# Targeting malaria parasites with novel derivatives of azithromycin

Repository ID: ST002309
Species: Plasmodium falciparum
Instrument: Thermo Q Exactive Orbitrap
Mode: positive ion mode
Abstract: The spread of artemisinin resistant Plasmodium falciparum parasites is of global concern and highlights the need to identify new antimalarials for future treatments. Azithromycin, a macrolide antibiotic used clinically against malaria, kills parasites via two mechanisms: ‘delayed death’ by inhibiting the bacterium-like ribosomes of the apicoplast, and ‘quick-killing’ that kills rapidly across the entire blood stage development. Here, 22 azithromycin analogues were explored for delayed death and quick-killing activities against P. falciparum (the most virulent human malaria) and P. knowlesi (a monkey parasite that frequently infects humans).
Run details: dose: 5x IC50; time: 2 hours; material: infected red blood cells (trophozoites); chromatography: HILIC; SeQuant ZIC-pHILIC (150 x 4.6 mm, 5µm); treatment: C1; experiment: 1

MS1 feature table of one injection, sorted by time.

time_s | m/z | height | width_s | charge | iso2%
1068 | 285.069 | 2.7e4 | 6 | - | -
1068 | 244.202 | 2.7e4 | 24 | - | -
1069 | 632.744 | 3.0e4 | 5 | - | -
1070 | 187.000 | 3.3e4 | 21 | - | -
1070 | 404.025 | 3.1e4 | 19 | - | -
1071 | 302.899 | 2.7e4 | 8 | - | -
1071 | 177.091 | 2.5e4 | 6 | - | -
1071 | 90.091 | 2.5e4 | 10 | - | -
1072 | 278.882 | 1.1e5 | 38 | - | -
1072 | 180.904 | 8.8e4 | 45 | - | -
1072 | 512.787 | 3.8e4 | 22 | - | -
1072 | 300.863 | 2.7e4 | 17 | - | -
1072 | 212.068 | 2.5e4 | 17 | - | -
1073 | 340.203 | 4.5e4 | 51 | 2 | -
1074 | 304.161 | 5.4e4 | 10 | - | -
1075 | 287.027 | 1.3e5 | 13 | - | -
1075 | 150.112 | 2.8e4 | 9 | - | -
1076 | 158.922 | 1.5e5 | 67 | - | -
1076 | 276.156 | 3.1e4 | 12 | - | -
1077 | 249.071 | 1.6e5 | 12 | 1 | -
1077 | 271.054 | 8.1e4 | 11 | - | -
1078 | 453.258 | 2.8e4 | 15 | - | -
1079 | 227.138 | 4.4e4 | 14 | - | -
1080 | 337.172 | 1.9e5 | 27 | - | -
1080 | 332.257 | 2.8e4 | 13 | - | -
1080 | 526.374 | 2.7e4 | 9 | - | -
1081 | 698.542 | 2.9e4 | 6 | - | -
1081 | 453.451 | 2.7e4 | 20 | - | -
1082 | 474.830 | 3.8e4 | 11 | - | -
1082 | 376.856 | 3.4e4 | 9 | - | -
1083 | 398.838 | 5.6e4 | 25 | - | -
1083 | 340.178 | 5.4e4 | 12 | - | -
1083 | 146.980 | 4.2e4 | 46 | - | -
1083 | 496.810 | 3.2e4 | 27 | - | -
1084 | 279.159 | 1.7e5 | 333 | - | -
1084 | 340.315 | 4.6e4 | 27 | - | -
1084 | 338.175 | 3.2e4 | 21 | - | -
1084 | 231.185 | 3.0e4 | 5 | - | -
1084 | 139.050 | 3.0e4 | 6 | - | -
1085 | 340.191 | 6.7e4 | 11 | - | -
1085 | 340.340 | 5.4e4 | 18 | - | -
1085 | 195.065 | 4.8e4 | 177 | - | -
1085 | 462.350 | 4.2e4 | 13 | - | -
1085 | 340.717 | 4.2e4 | 144 | - | -
1085 | 330.073 | 4.2e4 | 24 | - | -
1085 | 453.238 | 3.9e4 | 20 | - | -
1085 | 212.061 | 3.9e4 | 13 | - | -
1085 | 326.281 | 3.2e4 | 11 | - | -
1085 | 227.206 | 3.1e4 | 15 | - | -
1085 | 277.031 | 2.9e4 | 8 | - | -
1086 | 234.133 | 1.5e5 | 580 | - | -
1086 | 262.908 | 6.8e4 | 24 | - | -
1086 | 400.244 | 4.7e4 | 13 | - | -
1086 | 340.804 | 3.3e4 | 114 | - | -
1086 | 382.865 | 3.1e4 | 12 | - | -
1086 | 252.144 | 3.1e4 | 9 | - | -
1086 | 302.899 | 2.8e4 | 12 | - | -
1086 | 116.107 | 2.6e4 | 30 | - | -
1086 | 310.243 | 2.5e4 | 11 | - | -
1087 | 164.930 | 4.9e4 | 30 | - | -
1088 | 240.925 | 6.6e4 | 29 | - | -
1089 | 142.948 | 1.6e5 | 38 | - | -
1089 | 616.767 | 2.7e4 | 18 | - | -
1089 | 354.873 | 2.6e4 | 9 | - | -
1090 | 480.837 | 2.6e4 | 15 | - | -
1091 | 340.327 | 5.3e4 | 68 | - | -
1091 | 194.085 | 4.3e4 | 48 | - | -
1091 | 212.128 | 3.0e4 | 16 | - | -
1091 | 145.142 | 3.0e4 | 21 | - | -
1091 | 453.258 | 2.9e4 | 16 | - | -
1092 | 392.287 | 3.9e4 | 11 | - | -
1092 | 177.958 | 2.6e4 | 6 | - | -
1093 | 106.086 | 2.8e4 | 6 | - | -
1093 | 340.423 | 2.5e4 | 10 | - | -
1094 | 413.791 | 5.4e4 | 18 | - | -
1094 | 340.203 | 4.8e4 | 27 | 2 | -
1096 | 128.953 | 3.1e4 | 9 | - | -
1096 | 210.149 | 2.7e4 | 11 | - | -
1096 | 212.062 | 2.7e4 | 7 | - | -
1097 | 280.162 | 3.4e4 | 13 | - | -
1097 | 227.135 | 2.9e4 | 8 | - | -
1098 | 215.129 | 3.2e4 | 14 | - | -
1098 | 594.772 | 2.5e4 | 6 | - | -
1099 | 262.897 | 3.4e4 | 15 | - | -
1099 | 278.871 | 2.9e4 | 10 | - | -
1099 | 206.139 | 2.7e4 | 4 | - | -
1100 | 128.143 | 3.9e4 | 10 | - | -
1100 | 398.324 | 3.3e4 | 16 | 2 | -
1100 | 218.943 | 2.8e4 | 23 | - | -
1100 | 332.053 | 2.5e4 | 22 | - | -
1101 | 188.115 | 1.3e5 | 14 | 2 | -
1101 | 302.565 | 5.6e4 | 4 | - | -
1101 | 199.169 | 4.4e4 | 130 | - | -
1102 | 100.112 | 8.7e4 | 288 | - | -
1103 | 375.224 | 4.3e4 | 11 | - | -
1104 | 257.152 | 4.9e4 | 28 | - | -
1104 | 452.359 | 4.8e4 | 107 | - | -
1104 | 128.071 | 3.9e4 | 55 | - | -
1104 | 250.188 | 2.8e4 | 16 | - | -
1105 | 304.248 | 3.5e4 | 18 | - | -
1105 | 265.886 | 3.4e4 | 5 | - | -
1107 | 162.076 | 3.7e4 | 20 | - | -
1108 | 338.893 | 3.4e4 | 6 | - | -
1108 | 412.795 | 3.0e4 | 14 | - | -
1108 | 348.070 | 2.7e4 | 38 | - | -
1108 | 545.957 | 2.7e4 | 15 | - | -
1109 | 158.912 | 6.5e4 | 55 | - | -
1109 | 642.391 | 6.3e4 | 32 | - | -
1112 | 183.065 | 5.9e4 | 152 | - | -
1114 | 340.315 | 4.7e4 | 48 | - | -
1114 | 453.429 | 3.7e4 | 23 | - | -
1114 | 518.764 | 2.7e4 | 7 | - | -
1115 | 351.250 | 7.1e4 | 32 | - | -
1115 | 340.179 | 5.8e4 | 25 | - | -
1115 | 277.179 | 3.8e4 | 34 | - | -
1115 | 212.056 | 3.8e4 | 12 | - | -
1115 | 190.107 | 3.2e4 | 9 | - | -
1115 | 293.098 | 2.8e4 | 25 | - | -
1116 | 278.861 | 6.7e4 | 31 | - | -
1116 | 342.265 | 5.2e4 | 16 | - | -
1116 | 177.091 | 2.8e4 | 8 | - | -
1116 | 277.032 | 2.6e4 | 9 | - | -
1117 | 227.152 | 5.5e4 | 290 | - | -
1117 | 628.065 | 3.8e4 | 14 | - | -
1117 | 327.008 | 3.6e4 | 11 | - | -
1117 | 227.132 | 3.5e4 | 8 | - | -
1117 | 132.065 | 2.8e4 | 11 | - | -
1118 | 227.212 | 3.4e4 | 13 | - | -
1118 | 265.180 | 2.7e4 | 5 | - | -
1118 | 310.009 | 2.6e4 | 9 | - | -
1118 | 344.309 | 2.6e4 | 4 | - | -
1118 | 378.057 | 2.5e4 | 12 | - | -
1119 | 606.085 | 1.3e5 | 12 | 1 | -
1119 | 453.221 | 3.5e4 | 9 | - | -
1119 | 310.086 | 3.1e4 | 13 | - | -
1120 | 212.112 | 8.5e4 | 24 | - | -
1120 | 356.076 | 7.5e4 | 12 | - | -
1120 | 165.055 | 6.1e4 | 20 | - | -
1120 | 221.117 | 3.3e4 | 44 | - | -
1120 | 210.149 | 2.6e4 | 6 | - | -
1121 | 176.961 | 1.7e5 | 34 | - | -
1121 | 116.011 | 6.8e4 | 21 | - | -
1121 | 193.988 | 3.6e4 | 9 | - | -
1121 | 382.838 | 2.9e4 | 21 | - | -
1122 | 248.022 | 4.0e4 | 23 | - | -
1123 | 240.905 | 3.3e4 | 30 | - | -
1124 | 302.899 | 2.7e4 | 4 | - | -
1125 | 213.178 | 3.5e4 | 10 | - | -
1125 | 398.812 | 2.9e4 | 9 | - | -
1125 | 452.827 | 2.8e4 | 19 | - | -
1125 | 367.971 | 2.8e4 | 9 | - | -
1126 | 309.094 | 7.3e4 | 50 | - | -
1126 | 340.187 | 6.7e4 | 10 | 2 | -
1126 | 212.060 | 4.8e4 | 7 | - | -
1126 | 88.076 | 3.1e4 | 25 | - | -
1126 | 212.123 | 2.7e4 | 22 | - | -
1126 | 372.925 | 2.6e4 | 16 | - | -
1127 | 257.932 | 7.4e4 | 36 | - | -
1127 | 133.028 | 4.3e4 | 23 | - | -
1127 | 235.950 | 3.5e4 | 24 | - | -
1127 | 398.809 | 2.6e4 | 16 | - | -
1127 | 118.123 | 2.5e4 | 5 | - | -
1128 | 142.939 | 1.6e5 | 84 | - | -
1128 | 262.886 | 9.6e4 | 40 | - | -
1128 | 252.977 | 6.9e4 | 29 | - | -
1128 | 272.233 | 3.9e4 | 9 | - | -
1129 | 453.236 | 4.1e4 | 18 | - | -
1129 | 206.654 | 3.8e4 | 6 | - | -
1129 | 227.206 | 2.9e4 | 22 | - | -
1130 | 227.194 | 3.5e4 | 5 | - | -
1130 | 258.110 | 3.2e4 | 24 | - | -
1130 | 462.350 | 3.1e4 | 16 | - | -
1130 | 392.287 | 3.0e4 | 12 | - | -
1131 | 137.983 | 6.9e4 | 41 | - | -
1131 | 649.933 | 5.6e4 | 21 | - | -
1132 | 148.060 | 6.2e4 | 62 | - | -
1133 | 120.966 | 8.6e4 | 32 | - | -
1133 | 177.055 | 2.8e4 | 13 | - | -
1134 | 302.565 | 4.0e4 | 35 | - | -
1134 | 340.424 | 3.3e4 | 12 | - | -
1134 | 160.097 | 2.7e4 | 12 | - | -
1135 | 529.985 | 1.2e5 | 120 | - | -
1135 | 130.123 | 2.8e4 | 5 | - | -
1136 | 218.111 | 3.2e4 | 7 | - | -
1136 | 338.892 | 2.9e4 | 24 | - | -
1136 | 243.206 | 2.6e4 | 9 | - | -
1137 | 206.152 | 1.6e5 | 26 | - | -
1137 | 239.127 | 6.7e4 | 127 | - | -
1137 | 226.180 | 5.3e4 | 120 | - | -
1137 | 747.909 | 2.5e4 | 19 | - | -
1137 | 213.178 | 2.5e4 | 7 | - | -
1138 | 227.156 | 3.7e4 | 98 | - | -
1138 | 310.087 | 3.0e4 | 18 | - | -
1139 | 198.943 | 5.2e4 | 143 | - | -
1139 | 114.091 | 4.2e4 | 116 | - | -
1139 | 665.905 | 2.5e4 | 15 | - | -
1140 | 453.277 | 7.1e4 | 355 | - | -
1140 | 373.729 | 5.3e4 | 32 | 2 | -
1140 | 206.654 | 4.0e4 | 14 | - | -
1140 | 497.337 | 3.9e4 | 13 | - | -
1140 | 203.107 | 2.9e4 | 8 | - | -
1142 | 340.203 | 4.6e4 | 43 | - | -
1143 | 453.258 | 2.8e4 | 21 | - | -
1143 | 227.145 | 2.8e4 | 31 | - | -
1143 | 235.118 | 2.7e4 | 16 | - | -
1144 | 211.108 | 3.7e4 | 8 | - | -
1144 | 172.133 | 2.9e4 | 6 | - | -
1146 | 285.742 | 3.9e4 | 8 | - | -
1146 | 152.057 | 3.3e4 | 66 | - | -
1146 | 738.622 | 2.9e4 | 7 | - | -
1147 | 240.915 | 4.2e4 | 48 | - | -
1149 | 424.102 | 1.1e5 | 13 | 1 | -
1149 | 340.179 | 5.3e4 | 7 | - | -
1149 | 227.213 | 4.1e4 | 21 | - | -
1149 | 212.128 | 3.5e4 | 12 | - | -
1149 | 446.084 | 3.3e4 | 9 | - | -
1150 | 189.123 | 2.9e4 | 5 | - | -
1151 | 300.706 | 2.8e4 | 10 | - | -
1151 | 174.112 | 2.8e4 | 10 | - | -
1151 | 398.823 | 2.6e4 | 7 | - | -
1152 | 453.448 | 4.0e4 | 18 | - | -
1152 | 212.056 | 3.8e4 | 15 | - | -
1152 | 453.221 | 3.7e4 | 19 | - | -
1152 | 227.132 | 3.6e4 | 11 | - | -
1153 | 306.093 | 5.6e4 | 13 | - | -
1153 | 444.031 | 3.2e4 | 9 | - | -
1154 | 340.294 | 4.4e4 | 14 | - | -
1154 | 682.517 | 3.4e4 | 22 | - | -
1155 | 132.102 | 3.3e4 | 14 | - | -
1155 | 328.183 | 3.2e4 | 6 | - | -
1155 | 328.075 | 2.9e4 | 9 | - | -
1157 | 306.075 | 3.0e4 | 17 | - | -
1158 | 252.144 | 2.9e4 | 7 | - | -
1158 | 382.859 | 2.7e4 | 10 | - | -
1159 | 250.188 | 3.7e4 | 11 | - | -
1159 | 351.751 | 3.3e4 | 5 | - | -
1159 | 496.801 | 2.6e4 | 15 | - | -
1160 | 227.138 | 4.2e4 | 26 | - | -
1160 | 139.050 | 3.2e4 | 17 | - | -
1160 | 332.257 | 2.7e4 | 16 | - | -
1161 | 285.742 | 4.9e4 | 6 | - | -
1161 | 212.078 | 2.7e4 | 19 | - | -
1163 | 215.016 | 2.7e4 | 9 | - | -
1164 | 293.189 | 3.3e4 | 22 | - | -
1164 | 250.051 | 2.8e4 | 12 | - | -
1165 | 413.791 | 6.4e4 | 102 | - | -
1165 | 151.096 | 3.3e4 | 20 | - | -
1165 | 398.324 | 2.8e4 | 6 | - | -
1165 | 193.142 | 2.8e4 | 6 | - | -
1167 | 340.338 | 4.6e4 | 19 | - | -
1167 | 262.897 | 4.6e4 | 43 | - | -
1167 | 277.731 | 3.0e4 | 13 | - | -
1168 | 327.682 | 4.1e4 | 12 | - | -
1168 | 100.076 | 2.6e4 | 5 | - | -
1169 | 284.171 | 3.5e4 | 23 | - | -
1170 | 340.182 | 8.2e4 | 8 | - | -
1170 | 212.057 | 3.3e4 | 8 | - | -
1170 | 236.180 | 3.0e4 | 6 | - | -
1170 | 284.879 | 2.5e4 | 12 | - | -
1171 | 340.294 | 4.6e4 | 12 | - | -
1172 | 340.191 | 5.3e4 | 18 | - | -
1174 | 453.239 | 3.0e4 | 14 | - | -
1178 | 142.948 | 1.5e5 | 139 | - | -
1179 | 240.925 | 4.5e4 | 93 | - | -
1179 | 213.178 | 2.8e4 | 12 | - | -
1179 | 235.118 | 2.7e4 | 6 | - | -
1180 | 177.091 | 2.6e4 | 11 | - | -
1180 | 340.717 | 3.9e4 | 42 | - | -
1180 | 167.053 | 2.8e4 | 15 | - | -
1180 | 340.020 | 2.6e4 | 11 | - | -
1182 | 340.328 | 6.9e4 | 4 | - | -
1182 | 227.131 | 4.7e4 | 8 | - | -
1182 | 227.212 | 4.5e4 | 18 | - | -
1182 | 294.206 | 4.3e4 | 50 | - | -
1182 | 453.449 | 4.0e4 | 7 | - | -
1182 | 212.129 | 3.8e4 | 37 | - | -
1182 | 480.831 | 2.8e4 | 10 | - | -
1182 | 398.830 | 2.7e4 | 9 | - | -
1183 | 336.129 | 4.5e4 | 18 | - | -
1183 | 330.073 | 3.2e4 | 17 | - | -
1183 | 833.831 | 3.2e4 | 8 | - | -
1184 | 412.795 | 3.3e4 | 6 | - | -
1184 | 327.682 | 2.9e4 | 9 | - | -
1185 | 1111.441 | 5.7e4 | 18 | 1 | -
1185 | 302.899 | 3.6e4 | 8 | - | -
1185 | 217.068 | 3.2e4 | 15 | - | -
1186 | 272.234 | 3.8e4 | 4 | - | -
1186 | 342.265 | 3.8e4 | 11 | - | -
1187 | 234.077 | 1.1e5 | 140 | - | -
1188 | 262.908 | 5.1e4 | 55 | - | -
1188 | 239.139 | 4.0e4 | 25 | - | -
1188 | 453.258 | 3.2e4 | 28 | - | -
1188 | 158.913 | 2.8e4 | 18 | - | -
1188 | 526.373 | 2.7e4 | 16 | - | -
1188 | 116.107 | 2.6e4 | 9 | - | -
1189 | 302.565 | 6.4e4 | 8 | - | -
1189 | 300.204 | 5.9e4 | 74 | - | -
1189 | 132.121 | 5.6e4 | 18 | - | -
1189 | 340.804 | 3.3e4 | 27 | - | -
1189 | 284.222 | 3.1e4 | 24 | - | -
1189 | 340.093 | 3.0e4 | 17 | - | -
1189 | 340.691 | 3.0e4 | 9 | - | -
1189 | 414.291 | 2.5e4 | 24 | - | -
1190 | 556.223 | 4.8e4 | 26 | - | -
1190 | 453.429 | 3.3e4 | 19 | - | -
1190 | 891.342 | 3.1e4 | 17 | - | -
1190 | 224.100 | 3.0e4 | 13 | - | -
1190 | 156.102 | 2.6e4 | 15 | - | -
1191 | 373.234 | 7.0e4 | 250 | - | -
1191 | 269.194 | 2.7e4 | 7 | - | -
1191 | 698.542 | 2.6e4 | 17 | - | -
1191 | 340.418 | 2.5e4 | 14 | - | -
1191 | 340.726 | 2.5e4 | 37 | - | -
1192 | 227.219 | 4.3e4 | 9 | - | -
1192 | 300.706 | 2.6e4 | 20 | - | -
1193 | 106.086 | 1.6e5 | 31 | - | -
1194 | 475.325 | 4.4e4 | 18 | - | -
1194 | 340.203 | 4.2e4 | 44 | 2 | -
1194 | 316.192 | 2.5e4 | 11 | - | -
1195 | 551.964 | 3.7e4 | 11 | - | -
1195 | 453.396 | 3.5e4 | 21 | - | -
1196 | 340.328 | 6.2e4 | 12 | - | -
1196 | 340.178 | 5.1e4 | 19 | - | -
1196 | 462.350 | 3.5e4 | 21 | - | -
1196 | 453.448 | 3.2e4 | 9 | - | -
1197 | 349.264 | 1.1e5 | 144 | - | -
1198 | 312.217 | 4.4e4 | 72 | - | -
1198 | 186.912 | 3.1e4 | 15 | - | -
1198 | 145.142 | 2.7e4 | 20 | - | -
1199 | 599.401 | 3.8e4 | 26 | - | -
1199 | 317.171 | 3.6e4 | 32 | - | -
1199 | 462.850 | 3.2e4 | 13 | - | -
1200 | 340.424 | 2.9e4 | 8 | - | -
1200 | 299.712 | 2.6e4 | 10 | - | -
1202 | 285.742 | 4.2e4 | 39 | - | -
1202 | 114.055 | 2.8e4 | 6 | - | -
1203 | 326.280 | 3.0e4 | 12 | - | -
1206 | 162.076 | 2.7e4 | 23 | - | -
1206 | 340.838 | 2.6e4 | 8 | - | -
1206 | 250.188 | 2.6e4 | 9 | - | -
1207 | 349.766 | 6.4e4 | 37 | - | -
1208 | 164.930 | 8.0e4 | 114 | - | -
1209 | 128.953 | 6.3e4 | 176 | - | -
1209 | 453.237 | 3.8e4 | 7 | - | -
1209 | 217.950 | 3.7e4 | 17 | - | -
1209 | 212.061 | 2.9e4 | 5 | - | -
1209 | 227.206 | 2.5e4 | 24 | - | -
1210 | 118.086 | 8.1e4 | 166 | - | -
1210 | 164.920 | 5.6e4 | 144 | - | -
1210 | 198.906 | 4.1e4 | 144 | - | -
1210 | 528.313 | 3.5e4 | 13 | - | -
1212 | 259.176 | 2.7e4 | 14 | - | -
1213 | 528.564 | 3.4e4 | 5 | - | -
1214 | 527.811 | 6.6e4 | 7 | - | -
1215 | 252.144 | 2.9e4 | 20 | - | -
1215 | 703.411 | 2.7e4 | 16 | - | -
1216 | 97.991 | 6.2e4 | 72 | - | -
1216 | 340.327 | 3.4e4 | 8 | - | -
1217 | 714.557 | 4.1e4 | 5 | 3 | -
1217 | 218.984 | 3.7e4 | 13 | - | -
1217 | 340.180 | 3.7e4 | 9 | - | -
1218 | 779.516 | 7.5e4 | 7 | - | -
1218 | 659.670 | 5.8e4 | 6 | - | -
1218 | 658.670 | 4.8e4 | 11 | - | -
1219 | 612.766 | 1.1e5 | 4 | - | -
1219 | 612.981 | 5.6e4 | 13 | - | -
1219 | 714.642 | 4.9e4 | 3 | - | -
1219 | 611.978 | 3.0e4 | 11 | - | -
1219 | 571.114 | 3.0e4 | 6 | - | -
1219 | 398.824 | 2.8e4 | 10 | - | -
1220 | 659.749 | 1.4e5 | 6 | - | -
1220 | 612.624 | 8.2e4 | 5 | - | -
1220 | 611.834 | 6.5e4 | 8 | - | -
1220 | 612.550 | 6.5e4 | 8 | - | -
1221 | 572.048 | 6.9e4 | 7 | - | -
1221 | 528.064 | 5.1e4 | 8 | - | -
1221 | 779.425 | 4.5e4 | 9 | - | -
1221 | 571.915 | 3.5e4 | 10 | - | -
1222 | 611.692 | 7.0e4 | 6 | - | -
1222 | 659.822 | 6.8e4 | 13 | - | -
1222 | 611.765 | 4.5e4 | 7 | - | -
1222 | 570.849 | 3.6e4 | 4 | - | -
1222 | 572.117 | 3.4e4 | 14 | - | -
1222 | 236.180 | 2.7e4 | 6 | - | -
1222 | 118.050 | 2.6e4 | 7 | - | -
1223 | 612.910 | 9.0e4 | 7 | - | -
1223 | 714.726 | 4.3e4 | 17 | - | -
1223 | 713.642 | 3.3e4 | 11 | - | -
1223 | 778.150 | 3.1e4 | 3 | - | -
1224 | 612.836 | 8.3e4 | 11 | - | -
1224 | 658.592 | 5.9e4 | 5 | - | -
1224 | 613.052 | 4.0e4 | 5 | - | -
1224 | 604.620 | 3.9e4 | 10 | - | -
1224 | 571.847 | 3.6e4 | 8 | - | -
1224 | 659.979 | 3.1e4 | 14 | - | -
1224 | 651.054 | 2.9e4 | 14 | - | -
1225 | 571.182 | 5.5e4 | 10 | - | -
1225 | 714.476 | 5.2e4 | 7 | 3 | -
1225 | 340.717 | 3.4e4 | 70 | - | -
1225 | 132.102 | 2.8e4 | 8 | - | -
